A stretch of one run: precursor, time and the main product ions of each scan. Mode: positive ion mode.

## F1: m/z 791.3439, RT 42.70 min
{184.127 = 1000 / 315.363 = 439 / 314.306 = 236 / 775.314 = 128 / 86.042 = 72 / 651.472 = 61 / 609.625 = 43 / 104.138 = 43 / 780.497 = 32 / 733.548 = 31}

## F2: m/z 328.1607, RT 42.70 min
{239.035 = 1000 / 221.106 = 796 / 224.991 = 347 / 98.922 = 165 / 90.988 = 102 / 57.060 = 67 / 73.022 = 62 / 230.057 = 52 / 234.064 = 43 / 69.009 = 32}

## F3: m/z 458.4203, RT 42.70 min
{127.048 = 1000 / 203.154 = 744 / 308.315 = 729 / 181.063 = 339 / 199.100 = 267 / 88.123 = 260 / 109.085 = 143 / 185.135 = 133 / 74.102 = 118 / 153.014 = 118}

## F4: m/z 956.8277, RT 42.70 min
{100.099 = 1000 / 102.125 = 439 / 674.440 = 198 / 806.764 = 156 / 628.704 = 121 / 844.924 = 109 / 835.822 = 108 / 95.104 = 100 / 91.067 = 96 / 441.198 = 84}

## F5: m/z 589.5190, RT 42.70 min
{81.031 = 1000 / 95.101 = 976 / 97.036 = 794 / 69.001 = 775 / 83.053 = 737 / 121.047 = 660 / 109.107 = 563 / 135.093 = 556 / 67.042 = 489 / 265.279 = 386}

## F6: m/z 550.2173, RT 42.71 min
{384.773 = 1000 / 426.878 = 531 / 356.722 = 324 / 468.901 = 313 / 510.909 = 148 / 239.092 = 63 / 240.054 = 61 / 383.661 = 46 / 222.927 = 42 / 241.102 = 42}

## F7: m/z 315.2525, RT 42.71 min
{139.184 = 1000 / 203.087 = 855 / 121.100 = 452 / 81.059 = 379 / 91.047 = 355 / 54.895 = 339 / 56.970 = 318 / 148.994 = 306 / 71.003 = 303 / 185.121 = 245}

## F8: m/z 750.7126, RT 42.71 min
{88.085 = 1000 / 626.626 = 459 / 390.303 = 301 / 146.957 = 266 / 387.291 = 248 / 361.130 = 230 / 184.168 = 165 / 426.930 = 157 / 714.686 = 157 / 609.413 = 139}

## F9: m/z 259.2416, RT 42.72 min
{147.045 = 1000 / 119.118 = 980 / 133.149 = 804 / 123.008 = 724 / 105.098 = 678 / 128.971 = 608 / 81.007 = 585 / 83.083 = 553 / 56.951 = 517 / 109.077 = 505}

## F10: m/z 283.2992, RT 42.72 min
{142.113 = 1000 / 88.115 = 386 / 54.898 = 107}

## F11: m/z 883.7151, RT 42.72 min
{95.122 = 1000 / 601.440 = 760 / 123.164 = 526 / 599.543 = 495 / 865.884 = 489 / 341.342 = 396 / 306.098 = 394 / 605.752 = 394 / 265.256 = 390 / 527.419 = 384}

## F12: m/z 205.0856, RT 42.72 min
{149.960 = 1000 / 148.897 = 615 / 177.958 = 373 / 163.964 = 340 / 122.160 = 257 / 119.014 = 251 / 124.120 = 251 / 56.993 = 225 / 120.005 = 216 / 121.109 = 216}

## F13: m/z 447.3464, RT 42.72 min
{148.993 = 1000 / 149.976 = 428 / 71.099 = 298 / 85.046 = 279 / 57.015 = 267 / 362.014 = 245 / 91.001 = 224 / 361.073 = 211 / 170.975 = 200 / 359.842 = 169}

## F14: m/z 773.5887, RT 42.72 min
{315.335 = 1000 / 314.254 = 490 / 184.104 = 338 / 592.564 = 301 / 716.591 = 290 / 146.976 = 262 / 570.579 = 137 / 510.908 = 86 / 468.957 = 77 / 426.799 = 73}

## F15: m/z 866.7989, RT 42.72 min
{566.494 = 1000 / 580.551 = 739 / 866.811 = 678 / 592.534 = 651 / 598.555 = 585 / 74.033 = 567 / 567.735 = 527 / 581.682 = 497 / 565.498 = 464 / 591.756 = 434}

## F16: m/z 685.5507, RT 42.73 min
{570.556 = 1000 / 303.251 = 527 / 360.018 = 164 / 359.015 = 156 / 430.239 = 122 / 355.985 = 107 / 383.381 = 89 / 571.084 = 87 / 240.047 = 87 / 149.012 = 69}

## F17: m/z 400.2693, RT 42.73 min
{249.162 = 1000 / 267.115 = 805 / 277.226 = 714 / 88.023 = 663 / 56.963 = 431 / 295.174 = 351 / 239.095 = 312 / 71.077 = 286 / 221.010 = 229 / 84.970 = 199}

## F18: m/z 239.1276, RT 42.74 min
{221.040 = 1000 / 91.106 = 542 / 57.010 = 500 / 73.040 = 417 / 44.916 = 388 / 105.003 = 331 / 89.016 = 284 / 94.967 = 167 / 83.055 = 152 / 183.081 = 137}

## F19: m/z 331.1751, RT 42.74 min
{98.984 = 1000 / 229.109 = 180 / 108.001 = 175 / 270.823 = 167 / 91.042 = 147 / 56.958 = 110 / 54.961 = 109 / 92.043 = 106 / 271.165 = 100 / 71.062 = 98}

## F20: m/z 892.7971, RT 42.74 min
{73.982 = 1000 / 339.079 = 312 / 355.152 = 206 / 593.454 = 133 / 591.230 = 127 / 807.710 = 116 / 591.578 = 89 / 593.060 = 73 / 845.599 = 72 / 592.563 = 69}

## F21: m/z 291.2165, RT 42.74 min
{121.026 = 1000 / 197.063 = 381 / 104.946 = 349 / 56.973 = 318 / 122.956 = 296 / 213.067 = 176 / 273.007 = 159 / 85.105 = 158 / 109.051 = 152 / 135.147 = 135}

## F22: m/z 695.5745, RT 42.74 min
{695.582 = 1000 / 553.900 = 272 / 327.059 = 189 / 327.383 = 188 / 511.960 = 80 / 586.019 = 60 / 635.932 = 50 / 526.979 = 46 / 469.979 = 38 / 357.949 = 37}

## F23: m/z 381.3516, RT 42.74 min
{95.108 = 1000 / 109.039 = 831 / 81.049 = 792 / 97.098 = 704 / 68.956 = 627 / 135.068 = 547 / 83.079 = 520 / 121.088 = 489 / 123.124 = 418 / 56.897 = 407}

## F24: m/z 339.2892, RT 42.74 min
{97.085 = 1000 / 69.071 = 986 / 83.033 = 976 / 56.939 = 911 / 322.383 = 695 / 283.224 = 550 / 95.118 = 534 / 111.106 = 515 / 304.215 = 509 / 81.018 = 424}

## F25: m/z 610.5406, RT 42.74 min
{610.539 = 1000 / 354.986 = 897 / 575.658 = 343 / 337.284 = 190 / 298.989 = 159 / 355.437 = 150 / 285.021 = 135 / 221.127 = 118 / 239.149 = 104 / 313.044 = 95}

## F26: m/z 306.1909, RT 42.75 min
{98.991 = 1000 / 113.037 = 240 / 56.950 = 196 / 73.001 = 144 / 246.175 = 139 / 288.291 = 139 / 278.239 = 137 / 264.087 = 117 / 94.965 = 100 / 89.063 = 86}

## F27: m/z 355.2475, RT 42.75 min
{285.144 = 1000 / 72.967 = 568 / 91.000 = 551 / 249.131 = 269 / 57.030 = 265 / 268.861 = 188 / 267.090 = 182 / 277.210 = 97 / 149.088 = 89 / 221.040 = 82}

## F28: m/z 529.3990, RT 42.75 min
{184.072 = 1000 / 104.088 = 809 / 102.110 = 390 / 511.335 = 194 / 103.063 = 127 / 86.075 = 85 / 511.803 = 82 / 258.092 = 38 / 284.699 = 36 / 346.391 = 35}

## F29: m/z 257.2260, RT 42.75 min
{109.130 = 1000 / 56.941 = 960 / 147.069 = 890 / 95.069 = 820 / 161.130 = 692 / 135.103 = 689 / 121.116 = 647 / 201.246 = 628 / 149.063 = 605 / 123.081 = 509}

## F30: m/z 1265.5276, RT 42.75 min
{384.748 = 1000 / 620.796 = 751 / 356.662 = 673 / 510.919 = 605 / 369.374 = 534 / 658.050 = 518 / 95.064 = 510 / 175.076 = 485 / 538.843 = 455 / 355.907 = 446}

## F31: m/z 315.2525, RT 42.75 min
{139.134 = 1000 / 216.171 = 946 / 56.925 = 905 / 54.930 = 741 / 70.989 = 720 / 203.221 = 685 / 80.978 = 646 / 102.014 = 596 / 121.008 = 506 / 91.034 = 505}

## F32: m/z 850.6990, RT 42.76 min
{577.553 = 1000 / 576.451 = 548 / 551.576 = 526 / 184.044 = 386 / 579.477 = 319 / 553.591 = 306 / 552.547 = 292 / 578.564 = 256 / 550.516 = 242 / 549.548 = 171}

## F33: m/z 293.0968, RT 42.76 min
{101.033 = 1000 / 123.100 = 976 / 148.974 = 302 / 57.019 = 205 / 197.045 = 187 / 58.984 = 157 / 176.977 = 116 / 236.966 = 114 / 70.895 = 107 / 145.109 = 94}

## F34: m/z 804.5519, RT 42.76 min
{621.562 = 1000 / 184.034 = 429 / 745.440 = 374 / 146.974 = 170 / 551.366 = 109 / 607.445 = 94 / 599.475 = 84 / 313.271 = 69 / 745.861 = 65 / 142.033 = 62}

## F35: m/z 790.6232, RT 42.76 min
{184.055 = 1000 / 142.133 = 353 / 185.077 = 258 / 186.111 = 120 / 88.031 = 88 / 86.104 = 44 / 519.592 = 43 / 607.521 = 36 / 355.995 = 21}

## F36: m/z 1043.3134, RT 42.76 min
{552.956 = 1000 / 510.942 = 634 / 426.712 = 524 / 525.949 = 438 / 356.917 = 377 / 468.834 = 369 / 384.697 = 352 / 585.019 = 237 / 467.779 = 222 / 483.892 = 221}

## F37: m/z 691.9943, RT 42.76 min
{549.936 = 1000 / 507.917 = 690 / 369.262 = 676 / 522.974 = 658 / 631.977 = 624 / 370.313 = 580 / 466.014 = 512 / 382.703 = 427 / 369.946 = 372 / 439.778 = 338}

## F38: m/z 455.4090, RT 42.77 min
{231.097 = 1000 / 357.985 = 213 / 385.679 = 190 / 149.132 = 185 / 123.108 = 142 / 70.897 = 131 / 437.264 = 128 / 56.957 = 126 / 141.086 = 114 / 195.141 = 102}

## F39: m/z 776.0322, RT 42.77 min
{510.954 = 1000 / 716.025 = 594 / 514.898 = 529 / 426.766 = 514 / 578.956 = 507 / 468.893 = 501 / 384.770 = 463 / 542.939 = 462 / 483.810 = 343 / 606.008 = 324}

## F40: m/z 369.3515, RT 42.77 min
{129.112 = 1000 / 111.036 = 826 / 285.008 = 518 / 147.126 = 479 / 101.131 = 472 / 72.987 = 374 / 91.068 = 326 / 357.662 = 243 / 71.034 = 241 / 57.066 = 204}

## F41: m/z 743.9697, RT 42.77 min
{538.948 = 1000 / 620.898 = 966 / 511.878 = 846 / 496.841 = 546 / 412.840 = 537 / 454.820 = 509 / 469.702 = 352 / 427.707 = 278 / 578.934 = 136 / 384.782 = 122}

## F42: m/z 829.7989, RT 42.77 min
{572.535 = 1000 / 571.606 = 816 / 525.545 = 383 / 524.503 = 322 / 648.535 = 273 / 183.967 = 269 / 572.947 = 183 / 570.505 = 169 / 355.034 = 127 / 95.038 = 102}

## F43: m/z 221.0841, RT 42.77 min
{149.041 = 1000 / 91.049 = 193 / 73.074 = 187 / 93.096 = 124 / 208.923 = 95 / 74.976 = 81 / 177.049 = 76 / 57.005 = 67 / 121.074 = 58 / 109.137 = 43}

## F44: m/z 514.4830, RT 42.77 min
{384.815 = 1000 / 356.820 = 614 / 100.121 = 438 / 426.770 = 318 / 399.751 = 168 / 357.278 = 146 / 370.753 = 107 / 102.108 = 107 / 389.039 = 83 / 415.329 = 80}

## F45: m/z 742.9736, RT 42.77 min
{495.801 = 1000 / 619.916 = 982 / 537.921 = 922 / 183.944 = 915 / 510.852 = 794 / 453.689 = 381 / 412.110 = 247 / 468.877 = 241 / 524.775 = 214 / 426.779 = 214}

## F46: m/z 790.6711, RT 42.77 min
{184.048 = 1000 / 184.925 = 338 / 142.069 = 251 / 186.014 = 73 / 731.639 = 68 / 88.086 = 67 / 607.564 = 25 / 649.686 = 22}

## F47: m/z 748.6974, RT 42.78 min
{183.979 = 1000 / 100.085 = 731 / 624.536 = 196 / 185.064 = 175 / 74.095 = 174 / 82.983 = 107 / 385.383 = 86 / 522.752 = 55 / 146.927 = 52 / 713.720 = 50}

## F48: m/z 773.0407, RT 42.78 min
{225.055 = 1000 / 238.848 = 963 / 166.980 = 811 / 221.064 = 779 / 299.079 = 779 / 713.207 = 769 / 507.938 = 763 / 240.031 = 696 / 184.061 = 628 / 239.229 = 534}

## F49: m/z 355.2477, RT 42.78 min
{91.063 = 1000 / 286.036 = 705 / 284.986 = 385 / 73.048 = 270 / 92.049 = 264 / 249.111 = 220 / 303.921 = 206 / 56.966 = 167 / 304.234 = 146 / 302.991 = 127}

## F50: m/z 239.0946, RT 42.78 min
{57.023 = 1000 / 91.025 = 975 / 222.130 = 794 / 97.048 = 703 / 195.161 = 682 / 83.030 = 650 / 170.101 = 550 / 157.885 = 521 / 73.026 = 517 / 212.177 = 483}

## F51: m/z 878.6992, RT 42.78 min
{184.145 = 1000 / 605.618 = 167 / 604.576 = 142 / 577.639 = 102 / 580.485 = 94 / 581.492 = 83 / 578.502 = 72 / 74.051 = 71 / 184.981 = 66 / 603.594 = 64}

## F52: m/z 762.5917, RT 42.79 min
{184.051 = 1000 / 185.136 = 250 / 186.140 = 129 / 184.795 = 33}

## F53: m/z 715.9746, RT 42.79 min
{384.730 = 1000 / 426.766 = 887 / 510.914 = 761 / 468.865 = 688 / 578.945 = 573 / 606.010 = 568 / 514.849 = 411 / 542.908 = 382 / 483.831 = 379 / 399.783 = 342}

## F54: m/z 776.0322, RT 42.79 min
{512.869 = 1000 / 608.062 = 815 / 581.041 = 696 / 428.900 = 650 / 516.944 = 640 / 717.875 = 617 / 544.851 = 463 / 528.753 = 453 / 594.072 = 421 / 470.506 = 367}

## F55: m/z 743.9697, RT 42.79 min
{184.085 = 1000 / 497.877 = 690 / 539.945 = 656 / 621.903 = 640 / 512.772 = 383 / 413.860 = 278 / 513.102 = 258 / 526.847 = 250 / 538.883 = 220 / 455.938 = 216}

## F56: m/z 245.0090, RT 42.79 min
{162.948 = 1000 / 82.985 = 929 / 54.973 = 802 / 217.055 = 754 / 160.964 = 732 / 98.995 = 683 / 118.969 = 589 / 144.950 = 467 / 84.062 = 456 / 55.962 = 435}

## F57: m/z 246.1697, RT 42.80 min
{115.123 = 1000 / 69.046 = 465 / 161.980 = 199 / 83.084 = 124 / 54.946 = 122 / 97.069 = 122 / 217.850 = 95 / 111.004 = 79 / 109.128 = 74 / 161.111 = 69}

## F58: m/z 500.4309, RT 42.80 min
{73.938 = 1000 / 203.065 = 145 / 102.080 = 110 / 59.006 = 59 / 444.180 = 44 / 388.327 = 29 / 117.122 = 24 / 56.029 = 21 / 199.225 = 21}

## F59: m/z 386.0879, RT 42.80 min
{357.786 = 1000 / 226.055 = 544 / 224.958 = 370 / 240.046 = 334 / 299.985 = 214 / 239.114 = 190 / 91.045 = 187 / 222.065 = 153 / 221.181 = 151 / 244.966 = 149}

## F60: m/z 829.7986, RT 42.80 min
{569.570 = 1000 / 184.069 = 473 / 523.481 = 290 / 645.393 = 149 / 645.736 = 119 / 95.066 = 111 / 769.661 = 77 / 146.971 = 69 / 340.077 = 69 / 338.936 = 66}

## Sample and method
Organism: Homo sapiens
Acquired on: Orbitrap Eclipse
Study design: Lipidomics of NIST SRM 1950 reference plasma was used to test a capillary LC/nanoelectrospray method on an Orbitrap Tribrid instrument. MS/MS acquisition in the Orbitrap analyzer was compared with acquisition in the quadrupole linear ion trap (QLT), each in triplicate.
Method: MS/MS in quadrupole linear ion trap
Material: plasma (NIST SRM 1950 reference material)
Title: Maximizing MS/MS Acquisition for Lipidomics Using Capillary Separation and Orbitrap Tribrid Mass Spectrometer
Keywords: lipidomics, nanoLC, tribrid instrument
